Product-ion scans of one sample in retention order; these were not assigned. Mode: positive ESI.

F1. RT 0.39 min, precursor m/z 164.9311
Big peaks, above 30% of base peak: 164.931, 120.081
Mid-size peaks, 5-30%: 137.012, 121.089, 119.048, 119.000, 105.035, 104.059, 103.055, 96.883, 95.048, 93.068, 85.059
Small peaks, below 5%: 79.060

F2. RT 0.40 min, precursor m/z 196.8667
Big peaks, above 30% of base peak: 118.084, 116.072, 80.948
Mid-size peaks, 5-30%: 155.005, 138.056, 120.063, 94.929, 79.021
Small peaks, below 5%: 143.968, 117.076

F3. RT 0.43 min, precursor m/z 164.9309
Big peaks, above 30% of base peak: 164.932, 120.082
Mid-size peaks, 5-30%: 107.048, 103.056, 79.021
Small peaks, below 5%: 121.085, 120.003, 108.019, 95.050, 91.053, 87.055, 81.044, 79.043

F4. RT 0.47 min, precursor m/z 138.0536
Big peaks, above 30% of base peak: 119.036, 110.035, 79.021
Mid-size peaks, 5-30%: 138.053, 82.039, 80.945

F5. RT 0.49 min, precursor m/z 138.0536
Big peaks, above 30% of base peak: 119.037, 110.038, 79.024
Mid-size peaks, 5-30%: 138.055, 121.022, 120.036, 108.018, 91.057, 80.028

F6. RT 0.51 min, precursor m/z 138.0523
Big peaks, above 30% of base peak: 119.036, 110.034, 79.021
Mid-size peaks, 5-30%: 101.999, 95.042, 94.040, 93.043, 86.007, 82.040, 80.024

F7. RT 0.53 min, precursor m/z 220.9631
Big peaks, above 30% of base peak: 142.950
Mid-size peaks, 5-30%: 164.931, 142.087, 142.050, 127.088, 124.935, 120.080, 108.089, 104.053, 84.077, 80.948

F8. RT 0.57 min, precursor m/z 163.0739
Big peaks, above 30% of base peak: 85.060, 79.021
Mid-size peaks, 5-30%: 120.080, 105.047, 103.054, 95.048, 83.029
Small peaks, below 5%: 123.032, 103.977, 91.055

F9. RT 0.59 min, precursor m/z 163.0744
Big peaks, above 30% of base peak: 85.058, 79.022
Mid-size peaks, 5-30%: 137.019, 123.038, 120.083, 107.060, 104.043, 93.071, 80.026

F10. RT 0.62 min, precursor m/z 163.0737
Big peaks, above 30% of base peak: 85.059, 79.021
Mid-size peaks, 5-30%: 155.022, 147.030, 121.085, 120.081, 103.975, 103.057, 88.036, 84.043, 81.017, 79.053
Small peaks, below 5%: 137.048, 87.052

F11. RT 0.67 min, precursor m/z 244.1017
Big peaks, above 30% of base peak: 120.082
Mid-size peaks, 5-30%: 166.088, 121.084, 103.055
Small peaks, below 5%: 104.058

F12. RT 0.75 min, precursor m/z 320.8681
Big peaks, above 30% of base peak: 164.931, 142.949, 84.960
Mid-size peaks, 5-30%: 311.191, 303.015, 268.884, 266.872, 250.919, 242.021, 231.925, 227.028, 225.129, 219.983, 209.122, 194.921, 192.075, 187.112, 186.911, 176.084, 175.118, 174.091, 173.093, 172.110, 171.907, 165.962, 139.007, 137.922, 136.048, 127.035, 120.956, 110.072, 99.087, 95.061
Small peaks, below 5%: 184.925

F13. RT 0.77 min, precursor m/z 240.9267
Big peaks, above 30% of base peak: 120.081
Mid-size peaks, 5-30%: 147.123, 107.050, 105.036, 103.054, 84.960
Small peaks, below 5%: 166.090, 162.978, 142.948, 123.115, 93.070, 84.044

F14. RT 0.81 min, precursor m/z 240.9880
Big peaks, above 30% of base peak: 120.082
Mid-size peaks, 5-30%: 103.054, 84.958
Small peaks, below 5%: 166.087, 105.073, 93.073, 79.055

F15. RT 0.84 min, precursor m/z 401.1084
Big peaks, above 30% of base peak: 127.032
Mid-size peaks, 5-30%: 280.092, 221.016, 202.062, 168.078, 164.930, 141.042, 128.037, 97.029
Small peaks, below 5%: 356.996, 276.899, 273.913, 235.050, 226.075, 159.003, 152.989, 151.077, 136.058, 129.107, 129.026, 124.092, 115.089, 111.071, 107.060, 98.007, 84.045

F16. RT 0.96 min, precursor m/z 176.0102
Big peaks, above 30% of base peak: 116.006, 95.010, 86.004
Mid-size peaks, 5-30%: 125.010, 118.004, 117.005, 108.999, 104.015, 76.999
Small peaks, below 5%: 158.100, 149.013, 119.012, 115.978, 109.984, 96.007, 95.078

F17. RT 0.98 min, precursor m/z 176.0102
Big peaks, above 30% of base peak: 116.006, 95.010, 86.005
Mid-size peaks, 5-30%: 137.003, 125.010, 118.005, 107.000, 104.014, 76.997
Small peaks, below 5%: 130.098, 117.004, 103.024, 97.004, 91.055, 88.085, 77.988

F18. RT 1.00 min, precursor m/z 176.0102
Big peaks, above 30% of base peak: 116.007, 95.009, 86.004
Mid-size peaks, 5-30%: 133.932, 130.101, 125.012, 118.000, 107.002, 104.014, 95.059, 87.000, 79.021, 76.999
Small peaks, below 5%: 117.106, 116.997, 108.001, 97.997, 96.004, 89.989, 88.001

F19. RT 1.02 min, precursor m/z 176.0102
Big peaks, above 30% of base peak: 95.009, 86.004
Mid-size peaks, 5-30%: 125.012, 116.006, 108.994, 107.988, 106.999, 104.016, 101.004, 86.998, 84.959, 79.020, 76.999
Small peaks, below 5%: 146.013, 117.999, 117.005, 116.992, 116.055, 112.018, 109.947, 96.006, 81.998

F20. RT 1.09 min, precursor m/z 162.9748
Big peaks, above 30% of base peak: 85.060, 84.960
Mid-size peaks, 5-30%: 152.994, 137.011, 128.038, 123.990, 120.081, 102.970, 90.946, 88.936, 87.062, 84.043, 79.021

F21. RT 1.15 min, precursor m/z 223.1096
Big peaks, above 30% of base peak: 120.081, 103.055
Mid-size peaks, 5-30%: 216.986, 206.114, 168.960, 154.940, 153.965, 152.966, 147.123, 147.001, 145.978, 136.958, 136.923, 135.001, 134.950, 132.962, 128.939, 123.078, 122.943, 122.018, 121.991, 115.952, 111.094, 109.069, 108.915, 105.005, 93.045, 89.954, 86.992, 86.099, 84.957, 83.064, 79.018, 78.014
Small peaks, below 5%: 166.941

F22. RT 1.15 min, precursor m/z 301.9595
Big peaks, above 30% of base peak: 223.944, 150.951, 134.957, 120.081
Mid-size peaks, 5-30%: 286.142, 252.099, 225.936, 223.112, 210.095, 204.965, 168.953, 168.062, 165.007, 155.024, 153.940, 144.916, 138.952, 137.013, 136.955, 136.930, 136.033, 135.925, 130.935, 121.074, 119.034, 118.998, 118.921, 102.946, 90.949, 90.936, 88.915, 86.096, 84.961, 82.065, 82.032, 81.016

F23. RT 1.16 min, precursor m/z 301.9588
Big peaks, above 30% of base peak: 168.961, 150.951, 135.926, 134.959, 120.940, 120.080
Mid-size peaks, 5-30%: 241.956, 223.950, 223.111, 194.977, 183.116, 166.938, 163.961, 162.978, 161.955, 152.963, 147.000, 144.978, 138.013, 136.950, 136.934, 127.043, 121.907, 121.084, 119.114, 118.925, 112.042, 103.056, 95.057, 91.055, 90.947, 88.037, 86.095, 84.959, 84.084, 80.049

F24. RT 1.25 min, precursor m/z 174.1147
Big peaks, above 30% of base peak: 116.005, 95.010, 86.004
Mid-size peaks, 5-30%: 125.009, 118.001, 106.999, 104.013, 84.960, 79.021, 76.999
Small peaks, below 5%: 141.094, 134.995, 127.010, 117.937, 111.044, 108.997, 104.907, 102.952, 100.991, 97.993, 96.007, 93.073, 90.904, 86.097

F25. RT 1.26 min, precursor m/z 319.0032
Big peaks, above 30% of base peak: 84.960
Mid-size peaks, 5-30%: 240.986, 188.924, 180.985, 162.976, 143.123, 141.103, 136.934, 134.980, 120.981, 102.969, 84.046, 79.020
Small peaks, below 5%: 211.030, 203.938, 186.088, 181.987, 178.941, 172.953, 168.982, 166.999, 163.028, 161.899, 157.011, 150.093, 148.066, 141.021, 137.968, 118.084, 114.991, 112.967, 110.070, 102.057, 91.055, 90.979, 86.098

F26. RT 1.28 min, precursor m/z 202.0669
Big peaks, above 30% of base peak: 123.056
Mid-size peaks, 5-30%: 166.978, 162.976, 158.014, 144.143, 132.077, 130.065, 124.058, 118.946, 118.063, 113.012, 106.028, 97.988, 96.046, 84.959, 80.048, 78.033
Small peaks, below 5%: 158.952, 144.075, 143.075, 132.961, 132.103, 128.041, 117.053, 115.049, 104.067, 86.099, 82.049, 77.959

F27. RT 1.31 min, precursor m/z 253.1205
Big peaks, above 30% of base peak: 134.960, 120.081, 119.048, 84.960
Mid-size peaks, 5-30%: 237.028, 230.009, 207.008, 185.934, 182.009, 177.070, 176.950, 176.919, 176.085, 168.961, 152.989, 150.968, 150.103, 148.949, 144.987, 139.075, 137.014, 136.932, 134.980, 128.110, 122.071, 118.943, 116.910, 109.951, 108.959, 107.049, 105.066, 103.978, 91.057, 89.943, 84.038, 81.073

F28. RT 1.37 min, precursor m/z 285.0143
Big peaks, above 30% of base peak: 188.071, 146.059, 144.081, 118.067
Mid-size peaks, 5-30%: 195.948, 195.134, 182.115, 180.913, 170.914, 170.059, 165.006, 155.083, 155.021, 154.989, 147.080, 145.086, 144.060, 143.074, 142.064, 139.099, 139.074, 134.981, 133.084, 132.080, 130.067, 129.103, 128.058, 119.070, 117.070, 116.053, 115.055, 111.965, 96.015, 91.054, 89.061, 79.022

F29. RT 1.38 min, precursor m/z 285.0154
Big peaks, above 30% of base peak: 188.071, 146.061, 143.072, 142.068, 118.066
Mid-size peaks, 5-30%: 251.036, 243.010, 225.006, 205.132, 205.093, 188.923, 184.098, 172.938, 170.061, 169.916, 162.977, 159.090, 156.142, 153.100, 152.992, 144.079, 136.933, 134.976, 134.957, 133.091, 132.083, 130.066, 119.077, 118.999, 117.069, 117.056, 110.077, 100.990, 91.053, 84.958, 83.060

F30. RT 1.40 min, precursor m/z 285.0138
Big peaks, above 30% of base peak: 188.071, 146.060, 134.980, 118.066
Mid-size peaks, 5-30%: 280.201, 244.947, 230.918, 207.010, 189.074, 179.041, 178.124, 173.094, 165.006, 155.062, 152.988, 150.949, 148.064, 144.078, 142.062, 132.079, 130.066, 128.986, 121.092, 119.071, 119.000, 117.060, 116.075, 115.055, 105.069, 102.967, 96.047, 91.053, 84.959, 84.088, 83.063, 79.021

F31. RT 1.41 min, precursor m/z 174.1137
Big peaks, above 30% of base peak: 125.012, 116.005, 95.010, 86.005
Mid-size peaks, 5-30%: 158.011, 154.945, 139.077, 138.952, 127.000, 118.995, 118.942, 117.999, 104.015, 98.997, 98.067, 97.996, 86.994, 84.960, 79.021, 76.999
Small peaks, below 5%: 110.912, 90.974, 88.983

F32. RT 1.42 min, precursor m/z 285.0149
Big peaks, above 30% of base peak: 189.073, 188.070, 170.914, 147.064, 146.059, 144.079, 134.980, 118.066
Mid-size peaks, 5-30%: 205.137, 205.101, 203.941, 188.926, 185.113, 177.073, 170.998, 170.050, 165.957, 163.003, 162.967, 160.094, 160.076, 157.994, 151.039, 143.074, 142.063, 141.103, 132.083, 128.983, 119.069, 115.055, 105.917, 100.990, 95.051, 86.100, 84.959, 84.077

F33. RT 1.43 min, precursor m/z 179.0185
Big peaks, above 30% of base peak: 101.003, 79.022
Mid-size peaks, 5-30%: 167.964, 162.969, 152.961, 150.952, 136.935, 135.961, 134.959, 132.902, 131.973, 125.007, 123.092, 119.081, 119.046, 118.918, 114.948, 110.987, 109.984, 106.009, 105.011, 103.919, 102.052, 100.077, 95.005, 91.053, 88.914, 88.004, 86.004, 84.960, 81.070
Small peaks, below 5%: 142.973

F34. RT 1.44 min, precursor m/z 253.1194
Big peaks, above 30% of base peak: 136.075, 120.081, 103.055, 84.961
Mid-size peaks, 5-30%: 237.097, 195.040, 185.949, 185.107, 179.953, 179.029, 178.098, 170.988, 169.133, 163.983, 162.978, 157.108, 150.954, 150.106, 148.955, 146.990, 143.992, 142.954, 139.088, 139.073, 137.048, 132.959, 127.031, 124.085, 119.051, 117.059, 114.063, 113.958, 110.072, 100.945, 88.990, 74.975

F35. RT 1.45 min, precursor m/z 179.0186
Big peaks, above 30% of base peak: 101.003
Mid-size peaks, 5-30%: 148.978, 138.953, 134.958, 120.082, 116.998, 108.997, 107.999, 106.015, 102.093, 96.008, 95.008, 91.058, 88.002, 84.960, 79.021
Small peaks, below 5%: 159.013, 148.006, 134.976, 133.004, 131.949, 120.941, 118.926, 117.937, 116.008, 115.943, 111.004, 110.012, 107.952, 107.048, 97.004, 89.940, 86.993, 83.088, 80.018, 74.952

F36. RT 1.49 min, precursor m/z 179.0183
Big peaks, above 30% of base peak: 101.003, 79.021
Mid-size peaks, 5-30%: 162.974, 152.973, 150.980, 137.061, 135.013, 134.956, 123.090, 120.085, 118.942, 118.001, 115.941, 110.002, 109.002, 108.961, 104.014, 103.054, 102.996, 102.008, 99.007, 98.030, 97.995, 97.008, 95.009, 91.051, 90.949, 88.939, 86.004, 84.960, 76.996, 74.943
Small peaks, below 5%: 138.951, 137.943, 119.046, 118.912

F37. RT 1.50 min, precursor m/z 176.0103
Big peaks, above 30% of base peak: 95.010, 86.004
Mid-size peaks, 5-30%: 125.012, 118.000, 116.006, 107.003, 104.015, 86.994, 84.960, 76.999
Small peaks, below 5%: 116.984

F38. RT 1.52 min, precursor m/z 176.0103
Big peaks, above 30% of base peak: 95.010, 86.004
Mid-size peaks, 5-30%: 154.945, 125.012, 117.996, 116.006, 107.000, 104.015, 96.007, 87.005, 84.961, 76.999
Small peaks, below 5%: 158.026, 146.996, 146.009, 136.916, 116.994, 116.158, 108.870, 100.982, 97.007, 84.939

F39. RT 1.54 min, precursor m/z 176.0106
Big peaks, above 30% of base peak: 116.006, 95.010
Mid-size peaks, 5-30%: 146.008, 125.011, 109.016, 107.994, 107.002, 106.889, 106.071, 104.016, 97.993, 92.980, 86.004, 84.959, 79.022, 76.998
Small peaks, below 5%: 132.958, 130.096, 118.002, 101.003, 91.057, 86.993, 83.082, 74.974

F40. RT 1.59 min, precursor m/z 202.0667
Big peaks, above 30% of base peak: 123.055
Mid-size peaks, 5-30%: 146.064, 128.042, 118.065, 115.055, 96.045, 84.958, 80.049
Small peaks, below 5%: 190.961, 176.096, 144.083, 133.975, 133.005, 127.968, 124.059, 124.044, 119.057, 98.006, 88.999, 78.037

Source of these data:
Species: Mus musculus
MS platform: maXis
Preparation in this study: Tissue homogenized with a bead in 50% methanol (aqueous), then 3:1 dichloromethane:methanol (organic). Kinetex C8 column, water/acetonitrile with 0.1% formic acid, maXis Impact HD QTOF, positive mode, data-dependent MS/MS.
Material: footpad tissue
Data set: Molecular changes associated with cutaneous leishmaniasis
